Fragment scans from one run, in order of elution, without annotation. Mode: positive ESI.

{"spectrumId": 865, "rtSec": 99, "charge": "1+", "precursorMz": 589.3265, "x": [59.061, 103.606, 190.556, 198.444, 280.759, 409.744], "rel": [999, 158, 135, 149, 171, 142]}

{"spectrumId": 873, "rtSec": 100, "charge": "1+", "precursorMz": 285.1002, "x": [224.066, 225.043, 225.062, 226.043, 227.021, 227.041, 229.000, 229.020], "rel": [36, 999, 460, 70, 187, 858, 65, 81]}

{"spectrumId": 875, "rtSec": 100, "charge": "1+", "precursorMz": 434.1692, "x": [62.983, 73.048, 83.922, 91.058, 105.985, 195.790, 222.754, 262.951], "rel": [459, 450, 456, 999, 439, 405, 447, 449]}

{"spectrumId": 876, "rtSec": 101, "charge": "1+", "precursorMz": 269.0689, "x": [67.935, 104.993, 124.054, 167.056, 209.103, 227.022, 229.002, 247.012, 251.199], "rel": [123, 568, 133, 999, 365, 974, 382, 188, 160]}

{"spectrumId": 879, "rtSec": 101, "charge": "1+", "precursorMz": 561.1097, "x": [72.083, 149.193, 378.274, 452.699, 462.257], "rel": [706, 753, 915, 999, 938]}

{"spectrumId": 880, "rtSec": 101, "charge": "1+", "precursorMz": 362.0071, "x": [60.174, 88.324, 92.602, 95.775, 147.234, 159.228, 170.860, 190.635, 270.748, 302.060], "rel": [431, 420, 438, 418, 514, 412, 417, 442, 554, 999]}

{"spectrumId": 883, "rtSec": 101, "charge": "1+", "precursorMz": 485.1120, "x": [51.038, 57.018, 98.904, 485.112], "rel": [14, 14, 22, 999]}

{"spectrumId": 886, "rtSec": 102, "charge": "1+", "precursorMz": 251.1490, "x": [135.081, 149.045, 167.055, 169.035, 209.103], "rel": [36, 124, 999, 43, 209]}

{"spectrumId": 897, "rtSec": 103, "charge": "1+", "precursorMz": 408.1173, "x": [73.047, 91.058, 201.017, 247.124, 320.273, 334.314, 342.997, 344.976, 359.027, 378.358], "rel": [328, 968, 266, 194, 209, 235, 293, 385, 999, 204]}

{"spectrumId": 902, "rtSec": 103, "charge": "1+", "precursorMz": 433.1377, "x": [50.075, 62.031, 73.048, 91.058, 118.141, 214.762, 262.897, 344.976, 359.028, 371.249], "rel": [165, 218, 320, 999, 207, 248, 235, 413, 404, 237]}

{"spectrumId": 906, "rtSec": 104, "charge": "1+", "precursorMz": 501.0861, "x": [50.746, 55.256, 66.931, 72.904, 103.610, 167.275, 280.678, 415.750], "rel": [758, 662, 658, 702, 814, 811, 999, 842]}

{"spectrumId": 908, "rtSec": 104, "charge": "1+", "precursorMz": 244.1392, "x": [101.009, 119.019, 137.030, 142.035, 160.045, 161.066, 179.076, 184.082], "rel": [99, 969, 616, 627, 356, 999, 778, 38]}

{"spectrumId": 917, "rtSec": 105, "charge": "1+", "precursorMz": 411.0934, "x": [140.081, 273.343, 284.175, 287.348, 411.093], "rel": [102, 129, 130, 117, 999]}

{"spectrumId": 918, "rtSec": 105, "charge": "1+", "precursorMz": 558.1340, "x": [73.048, 84.897, 91.058, 190.232, 404.944, 418.995, 480.046, 507.536, 520.181, 545.546], "rel": [225, 102, 999, 73, 148, 113, 103, 91, 100, 84]}

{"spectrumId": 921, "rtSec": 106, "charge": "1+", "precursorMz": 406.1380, "x": [53.456, 75.595, 121.588, 136.488, 151.455, 169.735, 170.851, 180.777, 318.486, 346.467], "rel": [814, 856, 808, 844, 963, 851, 999, 940, 856, 907]}

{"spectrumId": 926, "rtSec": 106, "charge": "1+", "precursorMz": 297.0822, "x": [73.048, 91.058, 225.043, 256.263, 265.020, 266.999, 281.051, 283.030], "rel": [131, 244, 170, 34, 68, 173, 319, 999]}

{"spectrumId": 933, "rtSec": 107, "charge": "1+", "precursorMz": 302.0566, "x": [224.066, 225.159, 226.042, 302.061], "rel": [225, 168, 296, 999]}

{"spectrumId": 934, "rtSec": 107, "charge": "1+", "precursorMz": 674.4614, "x": [182.066, 248.784, 267.120, 323.183, 424.891, 521.264], "rel": [363, 409, 863, 999, 493, 425]}

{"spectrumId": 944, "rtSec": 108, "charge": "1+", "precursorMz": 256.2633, "x": [88.076, 106.097, 256.263], "rel": [105, 72, 999]}

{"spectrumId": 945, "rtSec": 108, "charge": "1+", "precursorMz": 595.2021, "x": [59.061], "rel": [999]}

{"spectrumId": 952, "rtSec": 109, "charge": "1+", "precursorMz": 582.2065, "x": [62.983, 75.987, 91.058, 223.063, 331.824, 355.067, 382.699, 505.273, 542.123], "rel": [896, 435, 999, 803, 496, 919, 551, 576, 762]}

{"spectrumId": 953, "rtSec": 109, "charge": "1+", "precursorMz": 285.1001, "x": [225.043, 225.062, 226.043, 227.021, 227.041, 229.001, 229.020, 247.012, 268.978], "rel": [999, 265, 48, 178, 588, 41, 65, 39, 97]}

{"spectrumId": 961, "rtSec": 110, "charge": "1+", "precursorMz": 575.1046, "x": [94.033, 120.093, 142.029, 145.190, 192.025, 276.019, 317.388, 506.489], "rel": [720, 742, 828, 661, 855, 829, 777, 999]}

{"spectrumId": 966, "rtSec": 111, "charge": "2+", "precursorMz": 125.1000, "x": [69.046, 69.071, 83.061, 92.161, 95.552, 113.701, 120.020, 125.097, 211.946, 229.060], "rel": [498, 545, 582, 488, 496, 605, 999, 619, 572, 524]}

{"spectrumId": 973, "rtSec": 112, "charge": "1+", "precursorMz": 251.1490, "x": [149.045, 167.055, 169.035, 209.102], "rel": [121, 999, 33, 235]}

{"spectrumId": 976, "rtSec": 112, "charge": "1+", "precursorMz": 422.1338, "x": [91.058, 107.053, 146.821, 285.008, 290.694, 312.030, 335.183, 343.344, 357.795, 371.065], "rel": [999, 787, 430, 579, 452, 425, 422, 424, 448, 911]}

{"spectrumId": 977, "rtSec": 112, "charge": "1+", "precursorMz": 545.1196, "x": [70.047, 100.046, 172.916, 225.884, 381.339, 429.355, 514.442], "rel": [625, 749, 843, 790, 999, 749, 871]}

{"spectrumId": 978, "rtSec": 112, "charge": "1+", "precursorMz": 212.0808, "x": [50.054, 53.999, 169.035, 169.052, 170.036, 170.054], "rel": [160, 191, 379, 195, 999, 852]}

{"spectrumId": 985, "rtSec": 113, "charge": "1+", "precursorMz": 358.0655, "x": [73.048, 91.058, 92.057, 93.055, 191.106, 284.031, 288.008, 299.062, 300.062, 358.069], "rel": [41, 239, 36, 44, 69, 71, 89, 157, 999, 60]}

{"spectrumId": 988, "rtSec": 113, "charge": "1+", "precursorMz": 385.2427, "x": [85.766, 87.401, 139.829, 175.045, 246.913, 362.455], "rel": [151, 173, 146, 999, 187, 158]}

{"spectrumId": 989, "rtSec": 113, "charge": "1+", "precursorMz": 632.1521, "x": [55.562, 67.708, 91.058, 99.400, 101.159, 104.223, 241.599, 327.519, 355.069], "rel": [441, 434, 999, 457, 435, 429, 595, 550, 555]}

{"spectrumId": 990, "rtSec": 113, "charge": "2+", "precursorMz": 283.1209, "x": [223.064, 225.043, 227.022, 301.059], "rel": [575, 999, 114, 106]}

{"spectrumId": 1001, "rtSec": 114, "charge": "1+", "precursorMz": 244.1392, "x": [101.009, 119.019, 137.029, 142.035, 160.045, 161.066, 179.076, 184.082, 226.061, 228.041], "rel": [123, 999, 588, 547, 240, 766, 784, 39, 115, 259]}

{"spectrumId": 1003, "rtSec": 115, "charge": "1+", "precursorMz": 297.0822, "x": [73.048, 91.058, 225.042, 265.019, 266.999, 281.051, 283.030], "rel": [139, 200, 125, 62, 226, 376, 999]}

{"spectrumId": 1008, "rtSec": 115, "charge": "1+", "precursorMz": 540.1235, "x": [73.048, 91.058, 167.056, 223.063, 225.042, 285.008, 299.063, 357.067, 358.068, 418.996], "rel": [226, 999, 242, 300, 170, 180, 205, 162, 326, 632]}

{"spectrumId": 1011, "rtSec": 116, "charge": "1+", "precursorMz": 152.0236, "x": [69.085, 70.090, 78.096], "rel": [810, 999, 893]}

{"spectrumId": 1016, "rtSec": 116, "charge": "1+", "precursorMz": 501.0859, "x": [61.424, 86.617, 93.272, 115.815, 126.371, 202.421, 489.342], "rel": [613, 684, 655, 771, 639, 779, 999]}

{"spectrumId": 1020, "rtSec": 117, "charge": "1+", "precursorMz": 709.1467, "x": [60.025, 104.052, 397.186, 542.022], "rel": [723, 892, 999, 967]}

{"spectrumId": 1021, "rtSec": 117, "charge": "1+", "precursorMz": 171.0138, "x": [58.025, 72.045, 72.927, 89.072, 109.137, 125.097], "rel": [334, 441, 352, 999, 374, 406]}

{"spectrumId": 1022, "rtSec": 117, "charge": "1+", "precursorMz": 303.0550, "x": [83.915, 93.128, 97.051, 124.988, 131.148, 145.085, 199.001, 225.061, 227.041, 303.056], "rel": [195, 208, 263, 196, 193, 190, 261, 355, 637, 999]}

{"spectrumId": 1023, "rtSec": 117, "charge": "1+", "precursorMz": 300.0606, "x": [70.935, 70.960, 91.058, 154.118, 269.999, 282.054, 284.031, 285.030, 286.029, 300.062], "rel": [13, 12, 23, 16, 19, 54, 62, 16, 123, 999]}

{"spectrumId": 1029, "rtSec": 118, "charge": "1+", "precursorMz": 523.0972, "x": [59.061, 73.048, 91.058, 167.055, 225.043, 299.064, 342.997, 344.977, 359.028, 418.996], "rel": [119, 229, 999, 336, 92, 51, 94, 149, 685, 125]}

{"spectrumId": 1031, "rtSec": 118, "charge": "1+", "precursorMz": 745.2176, "x": [59.061, 126.513, 127.109], "rel": [999, 172, 174]}

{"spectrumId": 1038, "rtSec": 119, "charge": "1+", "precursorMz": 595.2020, "x": [59.061, 501.278], "rel": [999, 35]}

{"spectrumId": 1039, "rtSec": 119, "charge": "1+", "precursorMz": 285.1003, "x": [225.043, 225.062, 226.044, 227.021, 227.041, 229.019, 247.012, 268.978], "rel": [999, 445, 48, 205, 713, 76, 33, 43]}

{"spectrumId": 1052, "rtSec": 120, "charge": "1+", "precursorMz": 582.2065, "x": [288.199, 399.999, 406.280, 435.064], "rel": [816, 999, 938, 803]}

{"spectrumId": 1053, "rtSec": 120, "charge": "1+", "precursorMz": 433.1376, "x": [50.927, 73.048, 91.058, 92.034, 116.076, 342.997, 344.975, 346.975, 359.029, 363.024], "rel": [54, 132, 999, 61, 76, 116, 89, 187, 143, 99]}

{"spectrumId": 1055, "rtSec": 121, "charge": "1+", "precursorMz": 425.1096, "x": [84.361, 92.161, 118.318, 126.177, 154.593, 202.324, 255.646, 271.038, 421.820, 425.109], "rel": [258, 404, 284, 252, 254, 329, 263, 260, 303, 999]}

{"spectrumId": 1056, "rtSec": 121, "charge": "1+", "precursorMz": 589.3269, "x": [59.061, 65.071, 75.084, 88.106, 90.928, 164.206, 256.287], "rel": [999, 80, 99, 100, 92, 94, 105]}

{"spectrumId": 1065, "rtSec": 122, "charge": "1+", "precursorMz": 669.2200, "x": [59.061], "rel": [999]}

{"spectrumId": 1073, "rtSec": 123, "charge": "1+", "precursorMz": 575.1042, "x": [94.875, 104.140, 127.110, 268.702, 546.901], "rel": [746, 911, 820, 999, 851]}

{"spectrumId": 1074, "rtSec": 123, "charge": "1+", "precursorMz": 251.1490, "x": [135.081, 149.045, 167.055, 169.034, 209.102, 228.021], "rel": [69, 133, 999, 35, 210, 39]}

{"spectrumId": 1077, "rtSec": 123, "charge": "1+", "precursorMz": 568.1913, "x": [55.436, 60.413, 60.517, 61.631, 106.586, 117.587, 180.584, 279.166, 299.062, 550.046], "rel": [672, 721, 719, 714, 878, 846, 863, 833, 999, 963]}

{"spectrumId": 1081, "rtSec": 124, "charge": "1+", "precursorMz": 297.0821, "x": [73.048, 91.058, 225.043, 227.023, 237.078, 256.264, 266.999, 281.050, 283.030], "rel": [78, 237, 145, 39, 65, 53, 164, 262, 999]}

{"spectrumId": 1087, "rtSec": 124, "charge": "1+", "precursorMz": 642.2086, "x": [71.724, 72.407, 75.721, 91.058, 122.633, 140.276, 149.326, 155.223], "rel": [707, 943, 710, 956, 863, 785, 999, 827]}

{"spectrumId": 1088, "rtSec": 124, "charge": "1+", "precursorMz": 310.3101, "x": [57.071, 69.071, 83.086, 97.102, 109.102, 111.081, 135.117, 146.089, 293.283, 310.309], "rel": [548, 969, 663, 863, 628, 524, 559, 503, 626, 999]}

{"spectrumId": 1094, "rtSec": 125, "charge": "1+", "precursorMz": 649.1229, "x": [71.973, 131.168, 176.869, 400.249, 434.357, 452.830], "rel": [618, 737, 835, 999, 876, 759]}

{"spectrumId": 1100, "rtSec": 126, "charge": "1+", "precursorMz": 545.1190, "x": [70.911, 83.105, 150.024, 174.966, 198.211, 212.057], "rel": [715, 738, 999, 805, 797, 896]}

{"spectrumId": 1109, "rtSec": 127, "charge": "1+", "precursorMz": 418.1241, "x": [63.911, 91.058, 117.055, 135.081, 191.107, 209.118, 288.006, 334.416, 358.068, 380.656], "rel": [310, 679, 331, 502, 999, 441, 344, 300, 932, 306]}

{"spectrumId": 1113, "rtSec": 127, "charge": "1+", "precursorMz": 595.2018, "x": [59.061], "rel": [999]}

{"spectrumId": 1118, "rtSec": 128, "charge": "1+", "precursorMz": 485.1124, "x": [87.921, 210.122, 213.067, 261.922, 277.785, 362.025, 367.106, 398.152, 466.139, 485.111], "rel": [278, 330, 322, 298, 415, 338, 289, 307, 310, 999]}

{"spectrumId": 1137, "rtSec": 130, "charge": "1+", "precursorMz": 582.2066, "x": [62.983, 78.873, 91.058, 104.045, 181.969, 189.105, 198.034, 218.005, 516.056, 542.120], "rel": [999, 380, 670, 384, 441, 378, 477, 421, 462, 510]}

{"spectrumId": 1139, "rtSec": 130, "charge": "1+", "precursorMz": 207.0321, "x": [58.266, 62.400, 78.053, 112.788, 139.418, 144.299, 183.885], "rel": [761, 819, 840, 890, 925, 999, 907]}

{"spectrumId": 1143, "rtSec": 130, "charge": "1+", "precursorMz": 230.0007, "x": [87.935, 101.954, 188.137, 230.001], "rel": [588, 560, 531, 999]}

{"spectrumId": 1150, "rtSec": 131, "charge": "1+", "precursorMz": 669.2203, "x": [59.061, 286.772, 370.699], "rel": [999, 35, 34]}

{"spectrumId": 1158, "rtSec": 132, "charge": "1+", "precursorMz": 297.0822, "x": [73.048, 91.058, 225.043, 237.079, 251.007, 256.263, 265.021, 266.999, 281.051, 283.030], "rel": [88, 287, 133, 75, 44, 147, 60, 188, 396, 999]}

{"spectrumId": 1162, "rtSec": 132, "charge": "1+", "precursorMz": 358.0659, "x": [73.048, 91.058, 92.057, 93.055, 191.106, 286.009, 287.007, 288.007, 300.062, 358.067], "rel": [203, 999, 215, 307, 470, 155, 166, 373, 711, 307]}

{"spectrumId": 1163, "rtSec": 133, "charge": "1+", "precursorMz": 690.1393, "x": [51.032, 85.118, 91.058, 112.128, 167.056, 287.755, 533.110, 534.970, 624.897], "rel": [333, 353, 939, 464, 693, 484, 534, 999, 551]}

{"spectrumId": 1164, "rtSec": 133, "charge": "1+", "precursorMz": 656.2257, "x": [62.975, 91.053, 91.058, 167.055, 502.702], "rel": [340, 390, 999, 574, 433]}

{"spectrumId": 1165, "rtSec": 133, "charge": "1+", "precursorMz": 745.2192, "x": [59.061, 86.896, 145.147, 166.849, 182.818, 608.341, 619.434], "rel": [999, 44, 43, 40, 51, 47, 61]}

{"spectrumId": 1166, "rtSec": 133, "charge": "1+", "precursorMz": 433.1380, "x": [57.897, 63.001, 91.058, 108.106, 138.088, 237.961], "rel": [155, 149, 999, 189, 185, 203]}

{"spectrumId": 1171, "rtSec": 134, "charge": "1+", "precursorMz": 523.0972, "x": [73.048, 91.058, 167.055, 223.064, 225.043, 299.061, 301.059, 344.975, 359.028, 418.994], "rel": [217, 999, 325, 55, 79, 121, 92, 108, 353, 247]}

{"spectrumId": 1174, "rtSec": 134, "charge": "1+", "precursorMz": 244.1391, "x": [101.009, 119.019, 137.029, 142.035, 143.056, 160.045, 161.066, 179.076, 184.082, 228.041], "rel": [74, 999, 681, 617, 34, 318, 995, 787, 61, 54]}

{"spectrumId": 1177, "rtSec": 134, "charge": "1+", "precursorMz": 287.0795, "x": [227.022, 227.041, 228.145, 229.002, 247.012], "rel": [999, 424, 124, 520, 169]}

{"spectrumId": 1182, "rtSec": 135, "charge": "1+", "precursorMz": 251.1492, "x": [53.074, 57.068, 58.893, 135.080, 149.024, 149.045, 167.056, 209.102, 228.022, 230.001], "rel": [33, 36, 31, 114, 84, 109, 999, 219, 55, 46]}

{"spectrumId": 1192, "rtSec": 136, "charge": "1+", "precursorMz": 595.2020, "x": [59.061, 73.048, 91.058, 167.056, 299.061, 357.067], "rel": [999, 34, 245, 94, 35, 41]}

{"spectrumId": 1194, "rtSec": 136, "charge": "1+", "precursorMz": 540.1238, "x": [73.048, 91.058, 167.056, 223.064, 285.009, 299.061, 357.071, 358.067, 400.984, 418.995], "rel": [176, 999, 182, 256, 154, 257, 155, 225, 154, 705]}

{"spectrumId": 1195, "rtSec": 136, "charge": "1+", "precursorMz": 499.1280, "x": [57.287, 86.655, 153.274, 192.236, 212.510, 499.128], "rel": [85, 108, 142, 102, 102, 999]}

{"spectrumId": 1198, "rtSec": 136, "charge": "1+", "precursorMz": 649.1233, "x": [50.461, 52.504, 56.766, 83.244, 104.244, 207.145, 298.465], "rel": [687, 743, 739, 804, 999, 922, 908]}

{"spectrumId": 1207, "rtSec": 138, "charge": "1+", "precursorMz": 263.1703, "x": [101.009, 104.993, 119.019, 137.030, 161.041, 161.066, 179.053, 179.076, 184.082], "rel": [88, 35, 893, 600, 96, 999, 83, 841, 32]}

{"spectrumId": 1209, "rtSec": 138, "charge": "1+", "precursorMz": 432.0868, "x": [73.048, 91.058, 361.026, 362.027, 402.390], "rel": [312, 999, 344, 658, 198]}

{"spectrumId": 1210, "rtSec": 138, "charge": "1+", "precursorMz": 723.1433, "x": [146.145, 195.998, 243.127, 315.196, 336.673, 360.887], "rel": [871, 883, 744, 746, 781, 999]}

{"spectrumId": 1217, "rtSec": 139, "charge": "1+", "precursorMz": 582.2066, "x": [73.920, 85.995, 91.058, 174.032, 419.054, 429.234, 488.042, 548.618], "rel": [629, 573, 999, 601, 729, 744, 686, 672]}

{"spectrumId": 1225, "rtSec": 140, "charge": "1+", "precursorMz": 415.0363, "x": [73.048, 91.058, 119.086, 285.009, 344.976, 355.070, 415.037], "rel": [217, 999, 82, 172, 576, 322, 135]}

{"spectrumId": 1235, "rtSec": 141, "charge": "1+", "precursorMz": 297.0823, "x": [73.048, 91.058, 134.918, 225.043, 237.078, 256.263, 266.999, 281.051, 283.030], "rel": [90, 229, 34, 135, 149, 167, 150, 296, 999]}

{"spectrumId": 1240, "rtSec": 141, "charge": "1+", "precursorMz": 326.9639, "x": [58.557, 73.650, 109.821, 225.043], "rel": [379, 410, 444, 999]}

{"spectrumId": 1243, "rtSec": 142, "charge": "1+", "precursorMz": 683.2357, "x": [59.061, 72.076, 278.828, 306.900, 345.320, 349.051], "rel": [999, 429, 498, 520, 507, 541]}

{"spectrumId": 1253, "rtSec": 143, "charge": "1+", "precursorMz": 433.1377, "x": [70.063, 73.048, 91.058, 148.896, 180.965, 342.996, 344.976, 359.027], "rel": [144, 253, 999, 142, 139, 156, 232, 398]}

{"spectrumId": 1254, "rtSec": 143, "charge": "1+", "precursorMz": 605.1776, "x": [56.939, 108.146, 241.046, 529.092, 545.119], "rel": [455, 539, 681, 836, 999]}

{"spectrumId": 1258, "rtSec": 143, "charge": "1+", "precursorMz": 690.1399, "x": [73.048, 78.907, 91.058, 114.021, 167.055, 271.018, 436.870, 460.951, 478.964, 534.969], "rel": [188, 131, 682, 169, 807, 150, 167, 279, 234, 999]}

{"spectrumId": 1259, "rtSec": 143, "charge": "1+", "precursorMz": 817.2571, "x": [59.061, 161.199, 359.823, 406.765], "rel": [999, 67, 72, 70]}

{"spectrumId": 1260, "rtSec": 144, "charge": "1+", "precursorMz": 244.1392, "x": [101.009, 119.019, 137.030, 142.035, 160.045, 161.066, 179.076, 228.041], "rel": [107, 999, 710, 579, 296, 806, 658, 46]}

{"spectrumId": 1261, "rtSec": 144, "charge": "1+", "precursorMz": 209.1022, "x": [135.080, 149.023, 149.044, 167.055, 169.034, 209.101], "rel": [410, 370, 108, 999, 63, 81]}

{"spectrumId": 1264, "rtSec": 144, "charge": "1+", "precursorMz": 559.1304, "x": [51.058, 52.032, 109.967, 181.035, 320.897, 323.340, 559.127], "rel": [304, 330, 356, 411, 424, 493, 999]}

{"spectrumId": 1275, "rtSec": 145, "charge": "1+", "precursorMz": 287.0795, "x": [104.074, 180.923, 227.022, 227.041, 229.000], "rel": [223, 272, 999, 622, 734]}

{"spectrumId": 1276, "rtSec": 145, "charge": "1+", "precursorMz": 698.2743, "x": [58.568, 69.772, 71.202, 75.569, 88.113, 95.350, 105.596, 420.850], "rel": [704, 737, 768, 722, 999, 835, 905, 997]}

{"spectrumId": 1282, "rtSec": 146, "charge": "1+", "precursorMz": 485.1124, "x": [61.889, 87.908, 136.968, 182.022, 203.927, 211.141, 485.109], "rel": [422, 488, 500, 523, 498, 624, 999]}

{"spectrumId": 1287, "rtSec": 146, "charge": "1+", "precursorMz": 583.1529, "x": [53.028, 75.935, 91.058, 339.792], "rel": [90, 112, 999, 130]}

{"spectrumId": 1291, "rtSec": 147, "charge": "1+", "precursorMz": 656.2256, "x": [91.058, 124.052, 167.056, 551.906], "rel": [999, 528, 770, 674]}

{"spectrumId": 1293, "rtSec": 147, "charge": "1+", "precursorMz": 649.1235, "x": [261.024, 307.244, 355.806, 596.990], "rel": [910, 941, 824, 999]}

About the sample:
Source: Homo sapiens
MS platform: Thermo Scientific Q Exactive Orbitrap
Sample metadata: material: cerebrospinal fluid; clinical group: secondary progressive multiple sclerosis; treatment: intracerebroventricular transplantation of allogeneic neural stem cells; method: lipidomics positive mode; time: 1 month after transplantation; time group: FU1
Study: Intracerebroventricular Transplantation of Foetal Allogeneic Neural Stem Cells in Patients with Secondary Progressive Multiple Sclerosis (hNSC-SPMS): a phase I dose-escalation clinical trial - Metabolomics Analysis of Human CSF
